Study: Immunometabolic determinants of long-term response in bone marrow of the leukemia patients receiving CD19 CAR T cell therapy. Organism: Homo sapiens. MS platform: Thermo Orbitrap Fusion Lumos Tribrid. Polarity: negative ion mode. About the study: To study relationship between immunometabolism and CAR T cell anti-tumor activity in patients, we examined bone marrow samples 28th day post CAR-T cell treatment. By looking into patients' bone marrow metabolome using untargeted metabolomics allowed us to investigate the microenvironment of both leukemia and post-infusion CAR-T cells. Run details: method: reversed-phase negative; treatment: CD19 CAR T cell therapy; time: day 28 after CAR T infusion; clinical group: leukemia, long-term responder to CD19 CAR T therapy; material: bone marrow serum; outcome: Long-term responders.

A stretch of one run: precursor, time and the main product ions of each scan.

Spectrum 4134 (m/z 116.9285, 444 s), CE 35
strong (>30%): 99.925 116.928
medium (5-30%): 73.029

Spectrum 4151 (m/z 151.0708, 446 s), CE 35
strong (>30%): 92.026
medium (5-30%): 86.051 88.066 106.077 136.016

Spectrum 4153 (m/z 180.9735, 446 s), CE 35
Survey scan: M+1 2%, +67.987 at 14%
strong (>30%): 44.998 92.993
medium (5-30%): 49.004 68.995 92.919 112.985 136.983
weak (<5%): 94.994

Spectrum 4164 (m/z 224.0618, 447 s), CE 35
strong (>30%): 96.959
medium (5-30%): 79.957 224.061

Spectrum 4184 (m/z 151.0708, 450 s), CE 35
strong (>30%): 92.026
medium (5-30%): 86.051 88.066 106.077 136.016

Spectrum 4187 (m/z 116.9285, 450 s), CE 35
strong (>30%): 99.925 116.928
medium (5-30%): 73.029

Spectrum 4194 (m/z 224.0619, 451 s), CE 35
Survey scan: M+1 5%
strong (>30%): 96.960
weak (<5%): 79.957

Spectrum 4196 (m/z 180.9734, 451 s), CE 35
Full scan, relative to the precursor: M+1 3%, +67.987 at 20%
strong (>30%): 44.998 92.993
medium (5-30%): 49.004 68.995 92.919 112.985 136.983

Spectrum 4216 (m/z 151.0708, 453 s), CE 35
strong (>30%): 88.066 92.026 106.077
medium (5-30%): 86.051 136.016 151.070

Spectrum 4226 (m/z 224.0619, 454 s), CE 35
strong (>30%): 96.960
medium (5-30%): 79.957

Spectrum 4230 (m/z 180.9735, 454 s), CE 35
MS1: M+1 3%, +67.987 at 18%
strong (>30%): 44.998 92.993
medium (5-30%): 49.003 68.995 92.919 136.983
weak (<5%): 112.985

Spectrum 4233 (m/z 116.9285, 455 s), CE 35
strong (>30%): 99.925 116.928
medium (5-30%): 73.029

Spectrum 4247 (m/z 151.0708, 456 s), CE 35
strong (>30%): 88.066 92.026 106.077
medium (5-30%): 86.051 136.016 151.070
weak (<5%): 75.005

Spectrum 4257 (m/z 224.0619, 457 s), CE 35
strong (>30%): 96.960
weak (<5%): 79.957

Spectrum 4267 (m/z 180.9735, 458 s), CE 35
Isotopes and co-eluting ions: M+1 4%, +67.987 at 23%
strong (>30%): 44.998 92.993
medium (5-30%): 49.003 68.995 92.919 112.985 136.983

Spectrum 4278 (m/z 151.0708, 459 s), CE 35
strong (>30%): 88.066 92.026 106.077
medium (5-30%): 75.005 86.051 136.016 151.070
weak (<5%): 54.999

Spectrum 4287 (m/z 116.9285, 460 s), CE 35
strong (>30%): 99.925 116.928
weak (<5%): 73.029

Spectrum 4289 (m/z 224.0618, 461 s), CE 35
strong (>30%): 96.959

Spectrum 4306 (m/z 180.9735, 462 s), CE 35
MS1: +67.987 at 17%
strong (>30%): 44.998 92.993
medium (5-30%): 49.004 68.995 92.919 112.985 136.983
weak (<5%): 104.995

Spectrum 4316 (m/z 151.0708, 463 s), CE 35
strong (>30%): 86.051 88.066 92.026 106.077
medium (5-30%): 90.998 103.000 107.050 136.016 151.070
weak (<5%): 54.999

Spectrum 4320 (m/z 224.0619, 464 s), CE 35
strong (>30%): 96.960
weak (<5%): 79.957 224.061

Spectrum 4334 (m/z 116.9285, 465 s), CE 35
strong (>30%): 99.925 116.928
weak (<5%): 73.029

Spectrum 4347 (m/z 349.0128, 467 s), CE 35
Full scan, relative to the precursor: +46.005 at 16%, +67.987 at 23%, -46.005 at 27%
strong (>30%): 130.925 132.941 216.026 232.021 260.016
medium (5-30%): 61.988 148.936 176.931 182.987 214.010

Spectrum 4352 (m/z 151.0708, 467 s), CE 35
strong (>30%): 86.051 88.066 92.026 106.077
medium (5-30%): 90.999 136.016 151.070
weak (<5%): 49.004 82.993 99.945

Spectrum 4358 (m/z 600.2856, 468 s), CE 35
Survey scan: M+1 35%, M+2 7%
strong (>30%): 96.960
medium (5-30%): 600.284

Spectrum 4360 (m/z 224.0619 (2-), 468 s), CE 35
strong (>30%): 96.960 224.061
medium (5-30%): 351.163

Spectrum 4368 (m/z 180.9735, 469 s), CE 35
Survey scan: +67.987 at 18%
strong (>30%): 44.998 92.993
medium (5-30%): 49.004 68.995 92.919 112.985 136.983
weak (<5%): 66.999 94.993 104.995

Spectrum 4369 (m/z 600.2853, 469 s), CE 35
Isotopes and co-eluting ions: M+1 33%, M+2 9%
strong (>30%): 96.960

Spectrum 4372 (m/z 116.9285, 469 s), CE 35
strong (>30%): 99.925 116.928
weak (<5%): 73.029

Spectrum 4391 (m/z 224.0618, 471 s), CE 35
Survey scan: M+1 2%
strong (>30%): 96.960

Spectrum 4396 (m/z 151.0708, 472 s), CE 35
strong (>30%): 86.051 88.066 92.026 106.077
medium (5-30%): 75.005 136.016 151.070
weak (<5%): 43.007 115.854

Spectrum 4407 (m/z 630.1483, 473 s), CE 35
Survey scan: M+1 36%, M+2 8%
strong (>30%): 231.059
medium (5-30%): 103.022 175.033 213.049 407.092
weak (<5%): 454.116

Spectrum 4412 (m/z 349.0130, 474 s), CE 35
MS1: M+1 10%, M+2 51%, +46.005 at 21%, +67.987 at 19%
strong (>30%): 140.995 161.001 176.997 181.008 197.003 201.014 204.991 224.997
medium (5-30%): 128.996 184.984

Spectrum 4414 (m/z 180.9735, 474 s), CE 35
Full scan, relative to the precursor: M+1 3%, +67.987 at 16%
strong (>30%): 44.998 92.993
medium (5-30%): 49.004 68.995 92.919 136.983
weak (<5%): 66.999 132.990

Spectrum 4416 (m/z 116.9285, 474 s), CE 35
strong (>30%): 99.925 116.928
weak (<5%): 73.029

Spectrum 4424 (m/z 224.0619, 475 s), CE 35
strong (>30%): 96.960
weak (<5%): 79.957

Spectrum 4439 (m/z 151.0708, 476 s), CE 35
strong (>30%): 86.051 88.066 92.026 106.077
medium (5-30%): 54.999 75.005 82.993 90.998 102.999 151.070

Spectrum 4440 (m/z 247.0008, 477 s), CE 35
strong (>30%): 59.013 92.995 94.994
medium (5-30%): 68.995 78.959 96.960 113.002 116.928 140.995 176.997

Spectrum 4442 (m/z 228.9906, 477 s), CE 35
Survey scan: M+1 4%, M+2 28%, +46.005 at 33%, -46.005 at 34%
strong (>30%): 92.995
medium (5-30%): 68.995 112.985 142.992
weak (<5%): 59.013 140.995

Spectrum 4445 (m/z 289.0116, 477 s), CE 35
strong (>30%): 96.960
medium (5-30%): 79.957 106.980 116.995 135.005
weak (<5%): 80.965 92.995 94.994 164.996

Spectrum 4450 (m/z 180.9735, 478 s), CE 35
strong (>30%): 44.998 92.993
medium (5-30%): 49.004 68.995 92.919 112.985 136.983
weak (<5%): 104.995

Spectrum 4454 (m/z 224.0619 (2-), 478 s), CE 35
strong (>30%): 96.960 224.061
medium (5-30%): 351.163

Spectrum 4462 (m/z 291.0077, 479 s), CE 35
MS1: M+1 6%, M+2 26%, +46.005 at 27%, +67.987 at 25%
strong (>30%): 116.995 166.992 186.998
medium (5-30%): 68.996 92.995 100.933 116.928 117.000 207.004 256.055

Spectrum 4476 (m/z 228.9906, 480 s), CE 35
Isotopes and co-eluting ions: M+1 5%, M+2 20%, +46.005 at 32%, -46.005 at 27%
strong (>30%): 92.995
medium (5-30%): 68.995 112.985 142.992

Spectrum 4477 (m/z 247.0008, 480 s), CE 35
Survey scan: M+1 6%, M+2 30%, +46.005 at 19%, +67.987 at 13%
strong (>30%): 92.995
medium (5-30%): 68.995 78.959 94.994 96.960 112.985 113.001 116.928 176.997 178.992

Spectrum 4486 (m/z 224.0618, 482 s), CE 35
strong (>30%): 96.960
weak (<5%): 79.957

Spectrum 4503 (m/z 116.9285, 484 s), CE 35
strong (>30%): 99.925 116.928

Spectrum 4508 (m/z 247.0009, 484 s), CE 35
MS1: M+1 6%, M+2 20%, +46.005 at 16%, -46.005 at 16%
strong (>30%): 68.995 92.995 112.985
medium (5-30%): 94.994 113.001 116.928 176.997 178.992
weak (<5%): 96.960 140.995

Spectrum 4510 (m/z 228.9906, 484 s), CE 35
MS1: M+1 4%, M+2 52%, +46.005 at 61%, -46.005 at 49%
strong (>30%): 92.995
medium (5-30%): 58.993 68.995 112.985 142.992
weak (<5%): 118.992

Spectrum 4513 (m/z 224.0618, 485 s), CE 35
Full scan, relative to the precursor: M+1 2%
strong (>30%): 96.960
medium (5-30%): 79.957

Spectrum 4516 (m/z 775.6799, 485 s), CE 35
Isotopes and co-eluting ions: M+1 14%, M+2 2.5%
strong (>30%): 126.904

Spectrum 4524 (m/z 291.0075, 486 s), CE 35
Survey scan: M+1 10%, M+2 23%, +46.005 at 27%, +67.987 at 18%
strong (>30%): 116.995 166.992 186.998
medium (5-30%): 68.995 92.995 100.933 207.004 210.981 277.730 280.228

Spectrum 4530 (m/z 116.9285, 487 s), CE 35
strong (>30%): 100.925
medium (5-30%): 73.029
weak (<5%): 71.050

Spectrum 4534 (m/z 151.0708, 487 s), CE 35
strong (>30%): 86.051 88.066 92.026 106.077 107.050
medium (5-30%): 54.999 75.005 90.998 151.070
weak (<5%): 92.063

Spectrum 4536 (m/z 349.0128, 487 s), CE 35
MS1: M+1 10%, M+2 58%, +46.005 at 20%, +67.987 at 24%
strong (>30%): 128.995 140.995 161.001 176.996 178.992 181.008 204.991 224.997
medium (5-30%): 92.995 197.002

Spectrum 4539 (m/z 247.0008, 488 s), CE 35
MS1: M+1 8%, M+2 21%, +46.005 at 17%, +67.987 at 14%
strong (>30%): 68.995 92.995 112.985
medium (5-30%): 94.994 96.960 116.928 140.995 176.997 178.992

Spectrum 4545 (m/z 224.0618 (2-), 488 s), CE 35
strong (>30%): 96.960 224.061
medium (5-30%): 351.163

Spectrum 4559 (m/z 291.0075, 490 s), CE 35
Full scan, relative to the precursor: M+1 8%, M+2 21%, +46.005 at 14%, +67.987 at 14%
strong (>30%): 116.995 166.992 186.998
medium (5-30%): 92.995 100.933 182.987 207.004 210.982
weak (<5%): 159.005 237.905

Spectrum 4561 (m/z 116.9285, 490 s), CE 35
strong (>30%): 99.925 116.928

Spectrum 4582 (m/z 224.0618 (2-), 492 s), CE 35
strong (>30%): 96.960 224.061
medium (5-30%): 351.163

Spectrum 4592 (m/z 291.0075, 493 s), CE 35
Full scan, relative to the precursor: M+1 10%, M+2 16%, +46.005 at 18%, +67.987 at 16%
strong (>30%): 116.995 166.992 186.998
medium (5-30%): 92.995 100.933 182.986 207.004 230.988
weak (<5%): 86.024 210.981

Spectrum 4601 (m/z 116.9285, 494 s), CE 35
strong (>30%): 99.925 116.928

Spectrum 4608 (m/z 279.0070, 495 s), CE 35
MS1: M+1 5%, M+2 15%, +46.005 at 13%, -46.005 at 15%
strong (>30%): 68.995 112.985 145.007
medium (5-30%): 92.995 94.994 104.995 125.001 170.987 209.003
weak (<5%): 96.960

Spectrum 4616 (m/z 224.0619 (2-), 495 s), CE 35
strong (>30%): 96.960 224.061
medium (5-30%): 351.163

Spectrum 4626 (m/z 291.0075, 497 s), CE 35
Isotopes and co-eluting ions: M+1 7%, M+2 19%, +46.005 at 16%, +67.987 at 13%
strong (>30%): 116.995 166.992 186.998
medium (5-30%): 92.995 100.933 207.004
weak (<5%): 159.005 182.986 230.987

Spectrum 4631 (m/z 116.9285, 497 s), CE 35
strong (>30%): 99.925 116.928

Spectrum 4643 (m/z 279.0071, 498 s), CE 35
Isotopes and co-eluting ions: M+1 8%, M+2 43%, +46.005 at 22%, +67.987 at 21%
strong (>30%): 68.995 104.995 112.985 145.007
medium (5-30%): 92.995 94.994 96.960 116.995 125.001 170.987

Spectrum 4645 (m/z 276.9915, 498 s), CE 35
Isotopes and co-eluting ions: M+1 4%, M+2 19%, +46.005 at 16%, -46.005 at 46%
strong (>30%): 192.989
medium (5-30%): 68.995 92.995 111.006 116.995 128.996 140.995 188.996 212.994 216.990

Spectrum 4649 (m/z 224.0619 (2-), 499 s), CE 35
strong (>30%): 96.960 224.061
medium (5-30%): 351.163

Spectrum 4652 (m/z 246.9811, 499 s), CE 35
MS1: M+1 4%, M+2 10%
strong (>30%): 130.992
medium (5-30%): 68.995 92.995 96.960 116.928 118.992 178.992 246.980
weak (<5%): 140.995 180.989

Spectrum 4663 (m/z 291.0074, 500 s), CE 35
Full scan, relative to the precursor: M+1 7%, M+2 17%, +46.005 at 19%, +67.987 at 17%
strong (>30%): 116.995 166.992 186.998
medium (5-30%): 68.995 92.995 100.933 183.005 207.004
weak (<5%): 128.996 164.996

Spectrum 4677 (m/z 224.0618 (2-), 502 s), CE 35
strong (>30%): 96.960 224.061
medium (5-30%): 351.163

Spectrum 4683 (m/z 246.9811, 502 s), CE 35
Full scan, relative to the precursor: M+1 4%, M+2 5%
strong (>30%): 68.995 130.992
medium (5-30%): 246.980

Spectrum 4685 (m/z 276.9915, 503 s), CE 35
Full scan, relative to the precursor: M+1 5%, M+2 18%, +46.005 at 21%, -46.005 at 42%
strong (>30%): 192.989
medium (5-30%): 70.993 92.995 116.995 140.995 161.001
weak (<5%): 59.013 94.994 104.995 128.996

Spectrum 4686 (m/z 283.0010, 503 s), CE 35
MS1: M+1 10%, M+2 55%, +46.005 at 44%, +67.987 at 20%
strong (>30%): 116.995 128.995 156.990 159.006 166.992 194.987
medium (5-30%): 104.995 132.990 179.012 222.982

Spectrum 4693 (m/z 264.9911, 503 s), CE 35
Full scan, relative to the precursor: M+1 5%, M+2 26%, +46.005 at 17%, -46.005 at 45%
strong (>30%): 68.995 112.985
medium (5-30%): 130.992

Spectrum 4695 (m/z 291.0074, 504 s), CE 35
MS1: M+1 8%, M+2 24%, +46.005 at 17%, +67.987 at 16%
strong (>30%): 116.995 166.992 186.998
medium (5-30%): 68.995 92.995 100.933 207.004
weak (<5%): 162.999

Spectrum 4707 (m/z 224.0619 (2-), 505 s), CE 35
strong (>30%): 96.960 224.061
medium (5-30%): 351.164

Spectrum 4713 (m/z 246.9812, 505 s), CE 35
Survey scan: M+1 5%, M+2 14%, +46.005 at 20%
strong (>30%): 68.995 130.992
medium (5-30%): 92.995 116.928 128.995 140.995 178.992 206.987 246.980
weak (<5%): 96.960

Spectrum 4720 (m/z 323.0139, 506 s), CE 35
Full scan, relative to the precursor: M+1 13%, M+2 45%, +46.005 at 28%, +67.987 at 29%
strong (>30%): 178.992 198.998 219.004
medium (5-30%): 68.995 102.933 116.995 128.995 192.989 194.986 239.010

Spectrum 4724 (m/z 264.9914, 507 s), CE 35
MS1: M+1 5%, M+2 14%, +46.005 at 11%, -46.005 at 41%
strong (>30%): 68.995 112.985
medium (5-30%): 130.992

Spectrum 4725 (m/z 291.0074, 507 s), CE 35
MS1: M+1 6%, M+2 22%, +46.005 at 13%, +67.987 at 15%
strong (>30%): 116.995 166.992 186.998
medium (5-30%): 68.995 92.995 100.933 182.987 207.004
weak (<5%): 202.992

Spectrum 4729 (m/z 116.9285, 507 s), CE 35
strong (>30%): 99.925 116.928

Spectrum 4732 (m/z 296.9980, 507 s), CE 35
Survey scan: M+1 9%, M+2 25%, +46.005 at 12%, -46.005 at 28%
strong (>30%): 68.995 112.985

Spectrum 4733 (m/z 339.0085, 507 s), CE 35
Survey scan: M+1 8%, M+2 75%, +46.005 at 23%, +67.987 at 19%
strong (>30%): 68.995 94.994 112.985 116.995 127.001 128.996 132.990 144.991 152.996 166.992

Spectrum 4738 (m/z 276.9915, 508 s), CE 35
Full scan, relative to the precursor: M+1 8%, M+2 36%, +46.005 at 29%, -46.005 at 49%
strong (>30%): 192.988
medium (5-30%): 68.995 92.995 104.995 116.995 128.996 140.995 161.001 188.996
weak (<5%): 168.990

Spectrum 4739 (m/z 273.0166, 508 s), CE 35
strong (>30%): 79.957 80.965 193.122
medium (5-30%): 150.068 192.115

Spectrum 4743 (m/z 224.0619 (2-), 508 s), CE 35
strong (>30%): 96.960 224.061
medium (5-30%): 351.163

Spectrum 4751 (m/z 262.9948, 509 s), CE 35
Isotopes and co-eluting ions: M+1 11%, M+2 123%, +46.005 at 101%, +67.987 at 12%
strong (>30%): 78.998 92.995 104.928 116.995 128.995 156.990 166.992 194.987
medium (5-30%): 222.981 242.987

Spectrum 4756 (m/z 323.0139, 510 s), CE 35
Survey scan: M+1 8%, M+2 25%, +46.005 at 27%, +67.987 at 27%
strong (>30%): 178.992 198.998
medium (5-30%): 102.933 128.995 146.961 166.992 174.955 192.989 194.987 219.004

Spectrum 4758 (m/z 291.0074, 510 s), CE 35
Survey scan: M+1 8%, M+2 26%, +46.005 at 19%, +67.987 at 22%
strong (>30%): 116.995 166.992 186.998
medium (5-30%): 68.995 92.995 100.933 154.992 182.987 202.992 207.004

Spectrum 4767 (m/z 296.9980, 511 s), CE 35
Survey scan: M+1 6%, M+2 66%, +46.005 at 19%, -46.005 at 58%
strong (>30%): 68.995 112.985
medium (5-30%): 92.995 94.994 116.995 140.995 144.991
weak (<5%): 96.960 142.992

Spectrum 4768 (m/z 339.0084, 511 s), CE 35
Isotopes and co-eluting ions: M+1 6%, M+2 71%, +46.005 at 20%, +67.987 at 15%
strong (>30%): 68.995 92.995 94.994 112.985 116.995 166.992
medium (5-30%): 132.990 144.990 182.987 194.987

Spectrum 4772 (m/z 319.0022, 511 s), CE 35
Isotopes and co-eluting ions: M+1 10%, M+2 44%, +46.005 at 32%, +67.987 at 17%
strong (>30%): 68.995 92.995 116.995 128.995 155.011 166.992 175.017 194.987 214.993
medium (5-30%): 112.985

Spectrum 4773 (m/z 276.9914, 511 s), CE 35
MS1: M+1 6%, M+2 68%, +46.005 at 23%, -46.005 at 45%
strong (>30%): 192.989
medium (5-30%): 68.995 92.995 116.995 140.995 168.990 188.996 212.995
weak (<5%): 94.993

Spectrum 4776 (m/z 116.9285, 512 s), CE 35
strong (>30%): 99.925 116.928

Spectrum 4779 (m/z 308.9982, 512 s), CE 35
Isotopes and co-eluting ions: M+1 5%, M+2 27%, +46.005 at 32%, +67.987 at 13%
strong (>30%): 204.988
medium (5-30%): 68.995 92.995 116.995 128.996 154.992 173.002 182.987 200.996 224.995

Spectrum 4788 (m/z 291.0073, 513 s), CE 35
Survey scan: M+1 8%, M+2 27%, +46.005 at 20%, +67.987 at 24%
strong (>30%): 116.995 166.992 186.998
medium (5-30%): 68.995 92.995 100.933 112.985 182.987 204.989 207.004

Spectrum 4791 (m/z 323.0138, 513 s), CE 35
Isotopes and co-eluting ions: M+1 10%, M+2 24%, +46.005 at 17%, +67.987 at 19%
strong (>30%): 178.992 198.998 219.004
medium (5-30%): 68.995 92.995 112.985 128.995 146.961 174.955 192.989

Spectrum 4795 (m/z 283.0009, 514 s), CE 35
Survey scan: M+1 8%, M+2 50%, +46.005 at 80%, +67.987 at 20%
strong (>30%): 92.995 116.995 128.995 132.990 156.990 166.992 178.992 194.987 222.982
medium (5-30%): 159.006

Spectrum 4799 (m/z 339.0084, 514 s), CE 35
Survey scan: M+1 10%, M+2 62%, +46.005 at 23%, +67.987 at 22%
strong (>30%): 68.995 92.995 94.994 112.985 116.995 132.990 144.990 154.992 166.992 194.987

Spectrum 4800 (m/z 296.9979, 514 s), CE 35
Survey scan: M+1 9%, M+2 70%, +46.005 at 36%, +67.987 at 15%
strong (>30%): 68.995 94.994 112.985
medium (5-30%): 92.995 116.995 120.990 130.992 142.992 144.991 162.998

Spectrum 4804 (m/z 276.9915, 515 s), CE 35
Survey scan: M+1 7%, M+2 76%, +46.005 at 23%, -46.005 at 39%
strong (>30%): 111.006 192.988
medium (5-30%): 68.995 92.995 116.995 136.985 140.995 162.999 188.996 216.990

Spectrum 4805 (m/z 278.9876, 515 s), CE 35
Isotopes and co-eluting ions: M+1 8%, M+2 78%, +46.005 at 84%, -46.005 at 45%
strong (>30%): 68.995 92.995 112.985 116.995 192.989
medium (5-30%): 94.994 96.960 142.992 180.988 190.992

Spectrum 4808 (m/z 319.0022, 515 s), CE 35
strong (>30%): 68.995 92.995 94.994 116.995 128.995 155.011 166.992 175.017 194.987 214.993

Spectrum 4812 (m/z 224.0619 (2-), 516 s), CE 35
strong (>30%): 96.960 224.061
medium (5-30%): 351.163

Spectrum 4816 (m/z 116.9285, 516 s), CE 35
strong (>30%): 99.925 116.928

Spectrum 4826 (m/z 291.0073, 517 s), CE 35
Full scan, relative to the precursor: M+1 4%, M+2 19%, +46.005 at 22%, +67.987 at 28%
strong (>30%): 116.995 166.992 186.998
medium (5-30%): 68.995 92.995 100.933 108.990 154.992 182.987 207.004

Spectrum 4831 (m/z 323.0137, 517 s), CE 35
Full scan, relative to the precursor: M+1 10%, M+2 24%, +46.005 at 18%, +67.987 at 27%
strong (>30%): 178.992 198.998
medium (5-30%): 68.995 92.995 94.994 102.933 112.985 128.995 154.992 219.004

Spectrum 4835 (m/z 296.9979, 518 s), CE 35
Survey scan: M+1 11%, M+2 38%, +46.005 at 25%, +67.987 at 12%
strong (>30%): 68.995 112.985 162.998
medium (5-30%): 92.995 94.994 116.995 142.992
weak (<5%): 132.990 140.995

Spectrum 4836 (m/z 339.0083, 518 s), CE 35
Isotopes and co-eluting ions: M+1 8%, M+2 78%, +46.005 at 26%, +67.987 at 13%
strong (>30%): 68.995 92.995 94.994 96.969 112.985 116.995 128.996 144.990 166.992 214.993

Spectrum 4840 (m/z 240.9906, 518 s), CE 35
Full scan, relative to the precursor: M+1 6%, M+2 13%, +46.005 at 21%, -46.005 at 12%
strong (>30%): 154.992
medium (5-30%): 68.995 92.995 104.995 192.988 220.983
weak (<5%): 108.990 116.995

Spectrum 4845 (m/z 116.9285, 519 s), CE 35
strong (>30%): 99.925 116.928

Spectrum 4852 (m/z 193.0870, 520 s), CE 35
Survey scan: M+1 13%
strong (>30%): 102.933 193.086
medium (5-30%): 44.998 58.994 68.995 86.949 92.995 116.995 130.939 132.990

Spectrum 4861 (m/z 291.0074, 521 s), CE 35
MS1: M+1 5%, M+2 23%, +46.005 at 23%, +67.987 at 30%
strong (>30%): 92.995 116.995 166.992 186.998
medium (5-30%): 68.995 100.933 108.990 154.992 204.989 207.004

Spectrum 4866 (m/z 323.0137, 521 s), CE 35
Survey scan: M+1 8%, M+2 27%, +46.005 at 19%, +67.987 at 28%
strong (>30%): 178.992 198.998 219.004
medium (5-30%): 68.995 92.995 112.985 128.995 166.992 214.992 222.981

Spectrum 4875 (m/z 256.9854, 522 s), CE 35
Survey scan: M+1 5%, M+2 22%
strong (>30%): 92.995
medium (5-30%): 140.996
weak (<5%): 142.992

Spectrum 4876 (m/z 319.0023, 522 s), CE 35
strong (>30%): 92.995 112.985 116.995 128.995 166.992 194.987 214.993
medium (5-30%): 68.995 78.959 182.987
